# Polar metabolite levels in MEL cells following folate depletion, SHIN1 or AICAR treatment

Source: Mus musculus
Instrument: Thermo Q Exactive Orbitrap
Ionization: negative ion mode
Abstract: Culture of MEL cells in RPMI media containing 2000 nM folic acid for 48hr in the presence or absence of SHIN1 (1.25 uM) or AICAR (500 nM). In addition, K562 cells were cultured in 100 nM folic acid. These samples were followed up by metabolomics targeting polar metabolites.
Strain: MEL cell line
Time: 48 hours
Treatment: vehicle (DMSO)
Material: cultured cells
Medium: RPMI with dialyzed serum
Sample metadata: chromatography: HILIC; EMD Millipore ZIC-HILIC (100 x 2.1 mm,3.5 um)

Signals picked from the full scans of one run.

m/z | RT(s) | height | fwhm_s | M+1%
88.966 | 715 | 8.0e4 | 9 | -
309.070 | 715 | 8.0e4 | 11 | -
306.066 | 717 | 8.5e5 | 16 | 36
209.976 | 717 | 8.2e5 | 11 | -
588.075 | 717 | 5.5e5 | 14 | 20
462.082 | 717 | 3.9e5 | 21 | 20
269.942 | 717 | 3.1e5 | 16 | -
366.927 | 717 | 3.0e5 | 16 | 20
88.991 | 717 | 2.8e5 | 11 | -
293.533 | 717 | 2.0e5 | 11 | -
144.945 | 717 | 1.5e5 | 14 | -
616.151 | 717 | 1.5e5 | 11 | -
323.966 | 717 | 1.4e5 | 9 | -
271.938 | 717 | 1.4e5 | 16 | -
289.996 | 717 | 1.3e5 | 9 | -
315.047 | 717 | 1.2e5 | 16 | -
128.968 | 717 | 1.1e5 | 16 | -
304.060 | 717 | 1.1e5 | 11 | -
201.051 | 717 | 9.7e4 | 16 | -
342.058 | 717 | 9.4e4 | 9 | -
314.946 | 717 | 9.3e4 | 14 | -
338.004 | 717 | 9.0e4 | 39 | -
365.930 | 717 | 8.8e4 | 14 | -
347.920 | 717 | 8.5e4 | 16 | -
287.953 | 720 | 5.7e5 | 16 | -
348.916 | 720 | 2.8e5 | 16 | 15
289.948 | 720 | 2.4e5 | 16 | 24
594.925 | 720 | 2.3e5 | 9 | -
558.038 | 720 | 2.2e5 | 11 | 52
454.074 | 720 | 1.7e5 | 16 | -
308.978 | 720 | 1.5e5 | 25 | -
272.935 | 720 | 8.5e4 | 14 | -
496.987 | 722 | 1.1e6 | 14 | 11
128.035 | 722 | 9.7e5 | 18 | 6
275.017 | 722 | 2.1e5 | 16 | -
96.977 | 722 | 1.6e5 | 23 | -
200.993 | 722 | 1.4e5 | 14 | -
376.052 | 722 | 1.3e5 | 18 | -
417.022 | 722 | 1.3e5 | 14 | -
518.956 | 722 | 1.1e5 | 11 | 37
408.022 | 722 | 9.7e4 | 11 | -
258.975 | 722 | 8.4e4 | 16 | -
709.115 | 722 | 8.4e4 | 11 | -
493.945 | 724 | 8.9e5 | 11 | 34
78.959 | 724 | 6.6e5 | 14 | -
116.983 | 724 | 4.2e5 | 34 | -
323.028 | 724 | 4.0e5 | 16 | -
434.025 | 724 | 3.1e5 | 11 | -
247.057 | 724 | 2.7e5 | 14 | -
252.959 | 724 | 2.7e5 | 16 | -
90.971 | 724 | 2.6e5 | 35 | -
111.020 | 724 | 2.1e5 | 16 | -
542.927 | 724 | 2.0e5 | 11 | -
261.072 | 724 | 1.9e5 | 16 | -
392.903 | 724 | 1.6e5 | 16 | -
158.925 | 724 | 1.5e5 | 16 | -
240.976 | 724 | 1.3e5 | 11 | -
416.014 | 724 | 1.3e5 | 9 | -
501.934 | 724 | 1.3e5 | 10 | -
160.025 | 724 | 1.3e5 | 16 | -
522.940 | 724 | 1.1e5 | 11 | -
229.046 | 724 | 1.0e5 | 11 | -
303.036 | 724 | 8.8e4 | 14 | -
289.982 | 726 | 3.0e5 | 9 | -
302.966 | 726 | 3.0e5 | 12 | -
520.906 | 726 | 2.4e5 | 11 | -
293.051 | 726 | 2.2e5 | 23 | -
217.035 | 726 | 2.2e5 | 18 | -
391.019 | 726 | 1.7e5 | 12 | -
359.989 | 726 | 1.6e5 | 11 | -
482.989 | 726 | 1.6e5 | 9 | -
174.937 | 726 | 1.5e5 | 12 | -
966.933 | 726 | 1.4e5 | 11 | -
320.977 | 726 | 1.2e5 | 12 | -
138.970 | 726 | 1.2e5 | 9 | -
306.997 | 726 | 9.6e4 | 9 | -
282.953 | 726 | 8.8e4 | 9 | -
602.911 | 726 | 8.2e4 | 12 | -
580.930 | 726 | 7.9e4 | 9 | -
336.050 | 729 | 8.9e5 | 12 | -
246.025 | 729 | 7.0e5 | 14 | 13
442.017 | 729 | 6.3e5 | 16 | 9
347.025 | 729 | 4.5e5 | 16 | 18
196.923 | 729 | 4.3e5 | 12 | -
85.029 | 729 | 3.8e5 | 7 | -
343.993 | 729 | 3.4e5 | 9 | -
98.956 | 729 | 3.3e5 | 12 | -
318.046 | 729 | 2.0e5 | 16 | -
118.942 | 729 | 1.5e5 | 14 | -
272.088 | 729 | 1.4e5 | 23 | -
288.987 | 731 | 6.9e5 | 12 | -
147.030 | 731 | 3.5e5 | 32 | -
407.027 | 731 | 3.5e5 | 16 | -
436.956 | 731 | 3.4e5 | 9 | -
314.015 | 731 | 3.1e5 | 18 | 16
406.031 | 731 | 1.3e5 | 14 | -
409.043 | 731 | 1.1e5 | 14 | -
421.959 | 731 | 1.1e5 | 9 | -
844.942 | 731 | 9.5e4 | 12 | -
241.011 | 731 | 9.4e4 | 16 | -
290.967 | 733 | 1.1e6 | 14 | 7
191.012 | 733 | 6.2e5 | 12 | -
391.032 | 733 | 5.4e5 | 12 | -
191.028 | 733 | 5.2e5 | 16 | -
335.042 | 733 | 4.4e5 | 18 | -
259.022 | 733 | 4.0e5 | 16 | -
217.016 | 733 | 2.1e5 | 18 | -
678.988 | 733 | 2.0e5 | 12 | -
191.008 | 733 | 2.0e5 | 18 | -
406.992 | 733 | 1.9e5 | 12 | -
422.038 | 733 | 1.6e5 | 12 | -
191.005 | 733 | 1.4e5 | 14 | -
390.036 | 733 | 1.4e5 | 9 | -
379.032 | 733 | 1.4e5 | 16 | -
211.001 | 733 | 1.3e5 | 14 | -
191.037 | 733 | 8.6e4 | 14 | -
425.003 | 733 | 8.3e4 | 12 | -
360.970 | 736 | 6.0e5 | 16 | 7
212.989 | 736 | 2.9e5 | 12 | -
264.951 | 736 | 2.6e5 | 30 | -
213.001 | 736 | 2.4e5 | 16 | -
230.999 | 736 | 2.3e5 | 14 | -
338.967 | 736 | 1.3e5 | 14 | -
144.980 | 736 | 9.8e4 | 14 | -
169.492 | 736 | 9.1e4 | 14 | -
552.997 | 736 | 8.4e4 | 9 | -
191.029 | 738 | 4.8e5 | 18 | -
231.014 | 738 | 3.2e5 | 23 | -
398.955 | 738 | 1.1e5 | 18 | -
88.988 | 740 | 8.2e5 | 30 | -
259.009 | 740 | 6.0e5 | 18 | 10
215.019 | 740 | 1.7e5 | 18 | -
336.057 | 740 | 1.5e5 | 21 | -
821.976 | 740 | 1.1e5 | 12 | -
503.945 | 741 | 4.8e5 | 14 | 37
360.057 | 743 | 1.0e6 | 21 | 12
402.011 | 743 | 7.7e5 | 14 | 10
293.997 | 743 | 5.3e5 | 30 | -
503.959 | 743 | 4.4e5 | 12 | 7
260.474 | 743 | 2.1e5 | 14 | 20
252.468 | 743 | 1.8e5 | 14 | -
125.024 | 743 | 1.7e5 | 39 | -
492.961 | 743 | 1.2e5 | 12 | -
205.035 | 743 | 1.2e5 | 14 | -
521.956 | 743 | 1.2e5 | 14 | -
301.531 | 743 | 1.1e5 | 12 | -
374.966 | 743 | 9.3e4 | 21 | -
98.967 | 743 | 8.7e4 | 130 | -
368.999 | 745 | 7.3e5 | 16 | 8
604.070 | 745 | 6.1e5 | 14 | 19
248.041 | 745 | 4.1e5 | 12 | -
204.051 | 745 | 1.4e5 | 12 | -
249.025 | 745 | 1.3e5 | 14 | -
371.974 | 747 | 4.0e5 | 26 | -
176.527 | 747 | 3.7e5 | 12 | -
291.035 | 747 | 3.4e5 | 21 | 13
361.041 | 747 | 3.4e5 | 19 | 17
313.004 | 747 | 3.1e5 | 23 | -
450.948 | 747 | 2.1e5 | 28 | 18
390.981 | 747 | 1.3e5 | 19 | -
191.032 | 747 | 1.1e5 | 30 | -
525.942 | 747 | 9.1e4 | 16 | -
183.996 | 747 | 8.4e4 | 16 | -
161.045 | 747 | 8.1e4 | 30 | -
96.969 | 750 | 5.6e5 | 64 | -
376.042 | 750 | 2.1e5 | 12 | -
351.037 | 750 | 1.4e5 | 14 | -
233.030 | 750 | 9.5e4 | 14 | -
286.056 | 750 | 9.2e4 | 16 | -
274.020 | 752 | 3.5e5 | 16 | 11
127.003 | 752 | 3.1e5 | 19 | -
85.029 | 752 | 1.7e5 | 19 | -
186.041 | 752 | 1.3e5 | 26 | -
377.047 | 752 | 1.1e5 | 19 | -
346.041 | 752 | 9.1e4 | 23 | -
175.024 | 754 | 6.1e5 | 19 | 8
331.030 | 754 | 2.3e5 | 28 | -
124.988 | 754 | 2.1e5 | 14 | -
299.052 | 754 | 1.6e5 | 14 | -
358.041 | 754 | 1.5e5 | 33 | -
247.009 | 754 | 1.4e5 | 16 | -
230.030 | 754 | 1.3e5 | 19 | -
318.083 | 756 | 3.0e5 | 21 | 15
333.046 | 756 | 1.7e5 | 30 | -
128.035 | 759 | 5.8e5 | 12 | -
346.078 | 759 | 4.6e5 | 21 | 12
154.965 | 759 | 2.9e5 | 16 | -
154.998 | 759 | 2.7e5 | 198 | -
197.986 | 759 | 2.7e5 | 16 | -
407.027 | 759 | 1.2e5 | 9 | -
177.004 | 759 | 8.7e4 | 16 | -
307.030 | 761 | 2.0e5 | 19 | 12
412.049 | 761 | 9.6e4 | 16 | -
289.020 | 763 | 2.3e5 | 14 | -
317.062 | 763 | 1.7e5 | 16 | -
461.057 | 763 | 1.6e5 | 14 | -
255.026 | 763 | 1.1e5 | 16 | -
339.057 | 763 | 1.0e5 | 16 | -
328.031 | 763 | 8.3e4 | 33 | -
331.042 | 766 | 5.0e5 | 19 | 12
